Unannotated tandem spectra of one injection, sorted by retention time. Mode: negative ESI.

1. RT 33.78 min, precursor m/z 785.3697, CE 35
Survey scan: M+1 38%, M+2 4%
383.3732;77 | 494.3661;762 | 495.4189;68 | 512.4217;580 | 592.2745;344 | 741.4774;76 | 766.8082;145 | 767.4365;999

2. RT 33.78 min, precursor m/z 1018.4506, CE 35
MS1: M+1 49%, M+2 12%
694.4093;43 | 695.4320;41 | 712.3101;71 | 713.3662;91 | 970.5771;124 | 971.5542;226 | 983.4604;45 | 988.4576;214 | 989.5876;501 | 1000.5320;547 | 1001.4872;999

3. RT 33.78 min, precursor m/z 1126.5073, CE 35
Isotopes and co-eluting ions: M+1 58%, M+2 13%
567.3145;120 | 584.3759;43 | 681.3177;70 | 795.5060;82 | 796.3420;42 | 1090.2966;252 | 1107.4812;694 | 1108.4314;999 | 1109.5286;48

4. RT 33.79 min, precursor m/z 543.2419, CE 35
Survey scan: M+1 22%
451.2729;50 | 524.5123;177 | 525.3054;999

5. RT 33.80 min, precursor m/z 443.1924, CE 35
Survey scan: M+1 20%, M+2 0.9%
142.9690;355 | 161.0271;378 | 189.1013;239 | 197.1430;999 | 218.9852;548 | 228.2509;342 | 237.1382;709 | 263.2176;273 | 325.1515;868 | 326.2867;285 | 327.3400;430 | 398.4290;456 | 424.2917;380 | 425.3373;806

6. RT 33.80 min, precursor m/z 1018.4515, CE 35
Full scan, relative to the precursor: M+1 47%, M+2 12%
694.3274;56 | 712.3417;115 | 713.3990;85 | 730.2570;43 | 775.4032;41 | 970.4045;193 | 971.4435;238 | 983.4590;41 | 988.4703;391 | 989.4741;441 | 1000.4160;999 | 1001.4460;994

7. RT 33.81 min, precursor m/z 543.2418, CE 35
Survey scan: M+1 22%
451.3298;48 | 524.4510;142 | 525.3210;999

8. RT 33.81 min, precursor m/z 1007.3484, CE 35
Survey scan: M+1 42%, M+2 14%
483.2408;283 | 484.1965;134 | 665.4537;78 | 769.5510;67 | 827.3607;74 | 848.4060;69 | 919.4507;244 | 945.4081;109 | 962.4497;84 | 963.4861;999 | 964.4580;235 | 973.5830;164 | 989.4690;614 | 990.3905;624

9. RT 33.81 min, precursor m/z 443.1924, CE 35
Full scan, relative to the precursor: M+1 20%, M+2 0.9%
143.0325;267 | 160.9534;557 | 189.1305;304 | 198.0763;204 | 199.1577;211 | 219.2288;390 | 237.1205;857 | 281.1239;278 | 314.2955;362 | 328.2467;305 | 400.3960;390 | 414.3313;292 | 425.2967;999 | 426.1710;494

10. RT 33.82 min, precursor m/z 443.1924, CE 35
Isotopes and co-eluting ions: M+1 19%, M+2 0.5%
143.0648;222 | 160.9909;452 | 189.1572;216 | 197.0266;735 | 219.1900;202 | 228.1946;355 | 237.1721;517 | 281.2136;267 | 313.7791;327 | 325.2158;492 | 381.1606;264 | 398.4699;539 | 399.3331;214 | 425.3051;999

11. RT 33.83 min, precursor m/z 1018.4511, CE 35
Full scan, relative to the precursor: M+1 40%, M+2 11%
712.4058;66 | 713.4543;98 | 970.6182;75 | 971.4453;193 | 988.5701;78 | 989.5321;429 | 1000.6040;232 | 1001.4912;999

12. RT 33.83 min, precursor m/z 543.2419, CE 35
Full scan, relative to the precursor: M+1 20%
451.3121;51 | 507.2789;41 | 524.5676;210 | 525.3439;999

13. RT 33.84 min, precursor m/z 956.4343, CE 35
520.3518;112 | 648.3259;108 | 666.4401;125 | 710.4335;95 | 877.3532;90 | 878.4464;65 | 894.4206;800 | 895.4186;167 | 912.3557;999 | 921.5552;53 | 922.3948;69 | 937.4678;158 | 938.4390;570 | 939.4919;458

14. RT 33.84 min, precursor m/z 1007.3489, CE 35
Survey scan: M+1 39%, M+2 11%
483.1454;115 | 484.2711;120 | 642.2148;76 | 665.4171;75 | 770.2655;92 | 788.4832;92 | 830.1953;119 | 893.7299;74 | 919.5117;227 | 946.6329;90 | 963.4120;999 | 964.5308;316 | 989.5598;434 | 990.4185;690

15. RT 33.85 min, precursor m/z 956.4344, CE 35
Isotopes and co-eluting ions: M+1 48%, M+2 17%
373.1761;58 | 471.2940;76 | 520.4398;119 | 648.3891;114 | 666.4343;131 | 710.3004;92 | 877.4288;110 | 894.4765;673 | 895.4986;175 | 912.5570;999 | 922.4546;107 | 937.5606;159 | 938.4337;552 | 939.5372;480

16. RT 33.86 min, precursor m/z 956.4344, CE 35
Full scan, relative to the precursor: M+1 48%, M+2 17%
520.4114;54 | 666.4120;67 | 710.3710;77 | 877.4290;61 | 894.4186;293 | 895.3837;356 | 896.4819;63 | 912.4639;348 | 913.5181;307 | 921.3621;120 | 922.3837;74 | 938.6159;378 | 939.4511;999 | 940.4834;214

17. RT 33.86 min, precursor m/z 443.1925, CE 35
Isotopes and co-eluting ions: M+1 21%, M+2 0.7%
143.0551;490 | 161.0956;391 | 178.9107;175 | 189.0918;240 | 219.2449;341 | 237.2090;604 | 281.1568;233 | 314.3188;167 | 327.2922;209 | 328.3511;270 | 399.3385;376 | 400.3164;274 | 414.3813;391 | 425.2762;999

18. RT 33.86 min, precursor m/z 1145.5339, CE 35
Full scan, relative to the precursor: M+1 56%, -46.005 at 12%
1109.3926;228 | 1115.4631;41 | 1126.8218;190 | 1127.5465;999

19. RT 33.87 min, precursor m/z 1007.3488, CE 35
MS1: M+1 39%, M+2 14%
483.1499;125 | 484.1937;139 | 665.0023;72 | 780.6506;80 | 830.2335;70 | 848.3040;67 | 919.3912;93 | 945.4343;107 | 963.4807;999 | 964.6160;270 | 966.6594;67 | 978.4646;73 | 989.4482;421 | 990.5125;521

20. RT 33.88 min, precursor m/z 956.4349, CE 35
471.2203;58 | 520.3335;135 | 648.3553;151 | 666.3943;153 | 710.4643;118 | 877.5236;83 | 894.4413;849 | 895.5303;169 | 912.3942;999 | 921.3063;62 | 922.4106;105 | 937.6457;169 | 938.4545;691 | 939.3566;516

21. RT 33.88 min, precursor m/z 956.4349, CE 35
648.3686;57 | 666.4109;67 | 710.3530;59 | 808.3618;53 | 877.2448;64 | 894.5142;279 | 895.4296;239 | 912.4416;300 | 913.4099;238 | 921.3417;121 | 922.4261;61 | 938.4186;258 | 939.4179;999 | 940.4739;162

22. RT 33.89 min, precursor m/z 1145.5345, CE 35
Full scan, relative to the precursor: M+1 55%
1083.5632;46 | 1109.5240;262 | 1110.4717;45 | 1126.7371;246 | 1127.6034;999

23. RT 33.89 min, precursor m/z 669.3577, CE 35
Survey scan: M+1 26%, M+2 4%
394.3105;56 | 398.3097;50 | 428.3331;61 | 522.3892;139 | 523.4505;42 | 552.3521;61 | 639.4318;999 | 640.4576;394 | 651.4731;246 | 652.4235;120

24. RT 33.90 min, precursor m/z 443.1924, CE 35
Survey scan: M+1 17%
142.9612;204 | 161.0799;198 | 189.0722;198 | 199.1167;226 | 219.0972;243 | 237.0893;397 | 314.1906;219 | 327.2927;126 | 328.3240;441 | 399.3473;399 | 400.2468;190 | 414.4052;205 | 425.3041;999 | 426.3335;209

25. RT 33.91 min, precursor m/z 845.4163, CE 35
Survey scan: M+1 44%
569.3279;44 | 827.3411;999

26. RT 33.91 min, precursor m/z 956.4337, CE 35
808.2899;50 | 877.4666;67 | 894.4310;120 | 895.4660;259 | 912.3964;166 | 913.4272;174 | 921.3736;78 | 922.4562;47 | 938.5705;249 | 939.4311;999 | 940.3824;123

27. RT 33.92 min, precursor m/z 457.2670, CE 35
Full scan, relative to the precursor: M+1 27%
229.1739;63 | 328.3209;999 | 412.2919;143 | 413.3474;100 | 439.2317;82

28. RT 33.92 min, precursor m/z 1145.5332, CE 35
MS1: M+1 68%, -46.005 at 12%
1109.3920;351 | 1126.7958;212 | 1127.6072;999

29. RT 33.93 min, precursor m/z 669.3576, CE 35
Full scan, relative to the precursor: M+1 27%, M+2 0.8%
394.2972;57 | 398.3347;54 | 428.3159;64 | 522.3455;160 | 523.4578;48 | 552.3336;44 | 639.4352;999 | 640.4093;503 | 651.4138;248 | 652.3578;151

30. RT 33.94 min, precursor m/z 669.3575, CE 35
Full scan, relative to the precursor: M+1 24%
394.2965;47 | 398.2612;47 | 428.3046;46 | 522.4055;129 | 639.4901;999 | 651.4162;214

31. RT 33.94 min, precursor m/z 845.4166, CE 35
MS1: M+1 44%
827.3704;999

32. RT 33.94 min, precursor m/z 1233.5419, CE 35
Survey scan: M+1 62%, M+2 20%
847.3688;55 | 927.4742;123 | 1128.4600;46 | 1185.4436;212 | 1197.5652;72 | 1203.4785;213 | 1215.5339;999

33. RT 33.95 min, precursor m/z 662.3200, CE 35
258.1085;52 | 388.2097;53 | 600.3494;51 | 626.3096;78 | 627.3228;43 | 643.3687;977 | 644.3399;999 | 645.3983;96

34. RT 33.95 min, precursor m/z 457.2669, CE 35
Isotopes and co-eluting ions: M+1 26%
229.2429;47 | 328.3037;999 | 412.2953;247 | 413.2969;148 | 426.3774;42 | 439.2991;84

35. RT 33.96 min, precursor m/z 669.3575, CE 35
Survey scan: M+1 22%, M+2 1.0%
394.2822;55 | 398.4097;50 | 428.3228;53 | 522.4002;154 | 639.4418;999 | 651.4680;233

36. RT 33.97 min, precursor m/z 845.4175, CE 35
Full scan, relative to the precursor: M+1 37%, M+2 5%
827.3453;999

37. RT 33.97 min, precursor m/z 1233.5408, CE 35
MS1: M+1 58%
847.4196;60 | 927.4652;153 | 1128.4440;45 | 1185.4784;180 | 1197.4269;69 | 1203.5532;328 | 1215.4756;999

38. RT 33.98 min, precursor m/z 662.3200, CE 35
258.2027;88 | 388.1586;81 | 516.3660;41 | 600.4559;46 | 618.5646;44 | 627.4404;41 | 643.5696;195 | 644.3790;999 | 645.3698;101

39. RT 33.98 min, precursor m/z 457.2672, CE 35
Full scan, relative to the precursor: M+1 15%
229.2137;44 | 327.1641;76 | 328.2511;999 | 412.3143;325 | 413.4160;157 | 439.4287;108

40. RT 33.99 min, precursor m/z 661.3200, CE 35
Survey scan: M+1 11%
625.4407;74 | 642.4105;999 | 643.3460;519 | 644.4094;49

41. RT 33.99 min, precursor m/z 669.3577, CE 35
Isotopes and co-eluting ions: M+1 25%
394.3726;53 | 398.3625;41 | 428.3807;49 | 522.4448;121 | 552.2667;41 | 639.4011;999 | 651.4505;226

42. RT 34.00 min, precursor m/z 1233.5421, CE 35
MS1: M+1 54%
847.4543;57 | 927.3815;130 | 1128.5111;43 | 1185.4292;214 | 1197.5300;65 | 1203.4705;278 | 1215.4769;999

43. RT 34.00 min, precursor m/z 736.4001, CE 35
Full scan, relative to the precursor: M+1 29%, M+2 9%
339.2752;46 | 561.3863;73 | 605.3907;142 | 607.4069;49 | 718.4572;999

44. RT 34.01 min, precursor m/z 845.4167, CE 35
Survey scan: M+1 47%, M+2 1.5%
827.4255;999 | 828.4283;495

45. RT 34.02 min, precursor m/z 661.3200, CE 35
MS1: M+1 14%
625.3932;74 | 642.4056;999 | 643.3488;586 | 644.3503;55

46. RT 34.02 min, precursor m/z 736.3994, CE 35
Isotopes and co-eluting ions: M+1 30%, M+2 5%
339.2935;53 | 561.4642;96 | 605.3841;137 | 607.5555;75 | 718.4732;999 | 719.4539;72

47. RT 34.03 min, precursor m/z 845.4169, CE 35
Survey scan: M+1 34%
827.4269;999 | 828.4160;410

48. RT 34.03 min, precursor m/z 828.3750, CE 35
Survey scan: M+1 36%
423.2778;234 | 441.3022;707 | 473.3113;65 | 521.2913;143 | 569.2429;144 | 570.3730;199 | 714.4064;125 | 766.2569;88 | 784.4948;251 | 793.4875;67 | 794.3514;143 | 809.7275;316 | 810.4314;999 | 811.4755;433

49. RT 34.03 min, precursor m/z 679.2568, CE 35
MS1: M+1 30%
544.3110;115 | 561.2650;92 | 562.2780;146 | 643.2424;281 | 660.5300;408 | 661.3351;999

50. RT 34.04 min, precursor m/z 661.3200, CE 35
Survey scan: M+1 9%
625.4086;63 | 642.3743;999 | 643.3339;348

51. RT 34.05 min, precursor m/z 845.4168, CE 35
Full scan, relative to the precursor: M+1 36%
827.4173;999 | 828.3992;427

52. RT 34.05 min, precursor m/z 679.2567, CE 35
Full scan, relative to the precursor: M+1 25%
446.3368;46 | 544.1152;174 | 561.2594;112 | 562.2532;142 | 643.2430;272 | 660.4933;351 | 661.2979;999

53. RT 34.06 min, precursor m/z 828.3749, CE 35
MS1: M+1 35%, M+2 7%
423.2941;324 | 441.3193;760 | 521.2459;150 | 569.3240;79 | 570.2474;69 | 714.3007;140 | 766.3781;80 | 776.3068;68 | 784.4349;353 | 793.3187;77 | 794.3486;186 | 809.5783;354 | 810.4235;999 | 811.4297;373

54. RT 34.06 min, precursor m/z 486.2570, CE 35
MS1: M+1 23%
197.0384;73 | 238.1597;316 | 241.1585;999 | 244.1906;82 | 257.2781;51 | 367.3438;62 | 370.3879;47 | 385.2983;179 | 442.2581;994 | 451.2778;51 | 456.3598;260 | 467.5421;72 | 468.2930;784

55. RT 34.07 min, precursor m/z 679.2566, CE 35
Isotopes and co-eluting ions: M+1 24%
446.1671;45 | 544.1183;145 | 561.2808;110 | 562.2910;134 | 643.2858;274 | 660.3341;265 | 661.2869;999

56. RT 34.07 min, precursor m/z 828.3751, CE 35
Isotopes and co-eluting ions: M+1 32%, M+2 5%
423.2836;248 | 441.3702;848 | 472.2759;201 | 521.3461;175 | 569.2895;649 | 570.3196;147 | 714.4478;144 | 767.3002;114 | 784.3696;274 | 793.3718;111 | 794.4099;206 | 809.8176;520 | 810.4614;999 | 811.5298;331

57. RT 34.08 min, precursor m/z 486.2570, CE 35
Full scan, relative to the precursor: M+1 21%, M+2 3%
197.1012;88 | 238.0636;343 | 241.1796;999 | 244.1449;76 | 357.1623;46 | 367.3100;49 | 385.3575;161 | 442.3183;985 | 451.3475;41 | 456.4107;170 | 467.7387;109 | 468.4066;661

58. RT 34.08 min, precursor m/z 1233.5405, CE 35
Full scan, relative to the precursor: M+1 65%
457.3245;58 | 847.5096;73 | 927.3972;110 | 928.5166;52 | 945.4117;49 | 1185.4763;190 | 1186.4924;99 | 1197.5128;63 | 1198.5308;47 | 1203.5015;273 | 1204.5081;151 | 1215.4891;999 | 1216.4890;538

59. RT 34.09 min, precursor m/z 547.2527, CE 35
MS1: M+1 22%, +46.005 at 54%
299.2701;89 | 329.1724;72 | 440.2673;40 | 517.3265;999 | 528.2983;203 | 529.3178;133

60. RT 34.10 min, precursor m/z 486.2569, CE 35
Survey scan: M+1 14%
197.1620;76 | 238.1161;319 | 241.1096;999 | 244.1709;51 | 257.1614;62 | 355.3029;45 | 367.2782;51 | 370.3969;40 | 385.2916;119 | 442.3228;827 | 456.4226;163 | 467.5360;55 | 468.2968;776

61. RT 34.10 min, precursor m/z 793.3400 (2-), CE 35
561.2901;72 | 775.3301;999 | 776.2982;45

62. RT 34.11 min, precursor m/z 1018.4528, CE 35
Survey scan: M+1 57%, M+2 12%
694.4855;74 | 712.3915;110 | 727.1660;57 | 970.4006;206 | 974.6963;57 | 988.4429;387 | 1000.4897;999

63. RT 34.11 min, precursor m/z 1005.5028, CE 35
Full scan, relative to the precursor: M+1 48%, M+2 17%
917.4504;287 | 931.4441;59 | 943.4166;120 | 961.5575;999 | 975.4236;62 | 987.5222;97

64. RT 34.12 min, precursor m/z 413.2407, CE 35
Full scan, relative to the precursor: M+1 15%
369.3164;999

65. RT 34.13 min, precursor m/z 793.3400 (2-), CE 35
561.4568;86 | 757.3343;50 | 775.3402;999

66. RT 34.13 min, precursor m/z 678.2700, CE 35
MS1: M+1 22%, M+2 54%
463.3145;115 | 543.3113;60 | 561.2486;528 | 659.4775;141 | 660.3453;999

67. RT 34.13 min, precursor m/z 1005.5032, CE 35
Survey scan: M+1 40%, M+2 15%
917.4333;265 | 931.5216;58 | 943.6222;42 | 961.5649;999 | 975.4783;74 | 987.4823;108

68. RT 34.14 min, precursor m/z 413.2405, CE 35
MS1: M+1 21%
369.2596;999

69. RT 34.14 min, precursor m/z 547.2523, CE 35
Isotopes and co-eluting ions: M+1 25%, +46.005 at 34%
299.2541;76 | 329.2056;69 | 428.2695;47 | 517.3173;999 | 528.3005;85 | 529.4070;130

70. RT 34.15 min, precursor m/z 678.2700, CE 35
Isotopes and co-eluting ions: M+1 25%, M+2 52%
463.3788;126 | 543.2762;61 | 561.3165;554 | 660.2499;999

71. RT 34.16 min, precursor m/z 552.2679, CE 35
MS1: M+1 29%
242.1974;43 | 405.3322;66 | 451.3636;203 | 478.3290;200 | 490.3780;43 | 508.2858;999 | 522.3766;178 | 534.4098;65

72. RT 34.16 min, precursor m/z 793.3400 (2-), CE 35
561.4185;106 | 758.2817;43 | 774.6180;71 | 775.4009;999 | 776.5235;45

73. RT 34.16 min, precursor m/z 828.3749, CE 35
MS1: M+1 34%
423.3415;271 | 441.3287;877 | 442.3253;199 | 521.2150;187 | 714.4329;94 | 766.3502;102 | 767.4467;107 | 784.4172;297 | 785.5490;132 | 793.4937;102 | 794.3746;157 | 810.3972;999 | 811.3570;787 | 812.3724;165

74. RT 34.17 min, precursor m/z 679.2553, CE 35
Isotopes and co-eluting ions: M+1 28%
544.1837;132 | 545.3529;47 | 562.2942;195 | 563.2902;46 | 643.3190;180 | 644.3038;114 | 661.3161;999 | 662.3069;416

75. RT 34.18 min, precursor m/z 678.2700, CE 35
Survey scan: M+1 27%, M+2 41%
463.2731;112 | 543.2432;67 | 561.2742;513 | 660.2661;999

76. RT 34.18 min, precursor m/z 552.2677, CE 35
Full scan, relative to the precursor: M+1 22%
405.2964;52 | 451.3160;210 | 478.3790;231 | 508.2944;999 | 522.3429;196 | 534.2808;68

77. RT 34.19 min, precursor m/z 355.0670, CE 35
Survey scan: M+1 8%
190.9674;999 | 209.0711;356 | 227.1573;43 | 337.2248;138

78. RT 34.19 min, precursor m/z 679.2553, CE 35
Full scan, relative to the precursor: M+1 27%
544.1517;142 | 545.2458;45 | 562.2006;228 | 563.3181;48 | 643.2961;195 | 644.3208;96 | 661.3223;999 | 662.3145;382

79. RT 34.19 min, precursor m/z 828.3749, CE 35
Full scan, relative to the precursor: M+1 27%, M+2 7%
423.2966;267 | 424.3688;90 | 441.3374;962 | 442.3600;181 | 521.2668;181 | 714.4078;115 | 767.4078;118 | 784.4017;315 | 785.4432;141 | 793.3479;113 | 794.3868;221 | 810.4062;999 | 811.3600;866 | 812.4484;163

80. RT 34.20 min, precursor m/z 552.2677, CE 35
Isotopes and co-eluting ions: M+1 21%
405.2387;48 | 451.3575;195 | 478.3796;255 | 490.2214;40 | 508.2922;999 | 522.2412;177 | 534.3244;78

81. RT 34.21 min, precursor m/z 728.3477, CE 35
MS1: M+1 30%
440.4312;52 | 484.4125;56 | 520.3314;95 | 648.3708;83 | 666.3802;999 | 684.3477;675 | 709.5184;142 | 710.3892;479

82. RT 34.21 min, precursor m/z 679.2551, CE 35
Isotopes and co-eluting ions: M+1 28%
544.1916;121 | 545.2513;54 | 562.2701;186 | 563.2453;58 | 643.3412;208 | 644.3848;116 | 661.3439;999 | 662.2910;491

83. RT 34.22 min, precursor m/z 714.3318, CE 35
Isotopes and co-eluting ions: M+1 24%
423.2859;590 | 424.3302;66 | 441.3997;532 | 521.3453;267 | 652.4822;42 | 669.4789;56 | 670.5063;65 | 695.5628;311 | 696.3645;999

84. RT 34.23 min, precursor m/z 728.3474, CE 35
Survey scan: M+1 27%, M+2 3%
440.3551;50 | 484.4039;64 | 520.4245;109 | 648.4957;66 | 666.3699;999 | 684.3566;785 | 709.5845;94 | 710.3941;518

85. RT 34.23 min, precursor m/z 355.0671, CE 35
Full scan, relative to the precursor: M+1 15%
190.9521;999 | 209.0481;342 | 227.1646;86 | 337.1536;123

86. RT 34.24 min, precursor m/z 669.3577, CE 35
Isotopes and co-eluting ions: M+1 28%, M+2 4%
394.3329;63 | 398.4021;44 | 428.3141;72 | 522.3713;137 | 523.4564;42 | 552.3006;47 | 639.4677;999 | 640.4552;390 | 651.4332;244 | 652.3858;134

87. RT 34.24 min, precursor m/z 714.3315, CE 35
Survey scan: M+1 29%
423.3107;530 | 424.3859;57 | 441.4239;468 | 521.2748;235 | 669.4082;40 | 670.4785;46 | 696.2278;999

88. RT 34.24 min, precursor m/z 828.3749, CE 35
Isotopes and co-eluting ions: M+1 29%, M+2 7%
423.3113;269 | 424.3293;128 | 441.3215;949 | 442.2987;205 | 521.3221;160 | 766.3953;102 | 767.3704;138 | 784.4530;421 | 785.4897;111 | 793.5124;125 | 794.3516;174 | 810.3925;999 | 811.3936;872 | 812.4199;184

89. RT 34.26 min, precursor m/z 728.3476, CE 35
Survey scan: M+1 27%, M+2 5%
440.3777;44 | 484.3562;81 | 520.4097;87 | 648.4024;89 | 666.3572;999 | 684.3597;754 | 709.4671;91 | 710.3647;569

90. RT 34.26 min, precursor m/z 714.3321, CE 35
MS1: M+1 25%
312.3113;71 | 423.2829;770 | 424.3528;54 | 441.3287;660 | 521.2437;380 | 597.3771;42 | 669.4869;55 | 670.4180;60 | 695.8608;613 | 696.4965;999

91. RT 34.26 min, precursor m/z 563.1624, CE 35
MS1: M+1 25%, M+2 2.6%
419.1769;999 | 461.1929;387 | 501.2151;94

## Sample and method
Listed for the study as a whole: food metagenome, blank sample
Mass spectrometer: LTQ-FT (Thermo Fisher Scientific)
This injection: food: Natto; organism: food metagenome
Data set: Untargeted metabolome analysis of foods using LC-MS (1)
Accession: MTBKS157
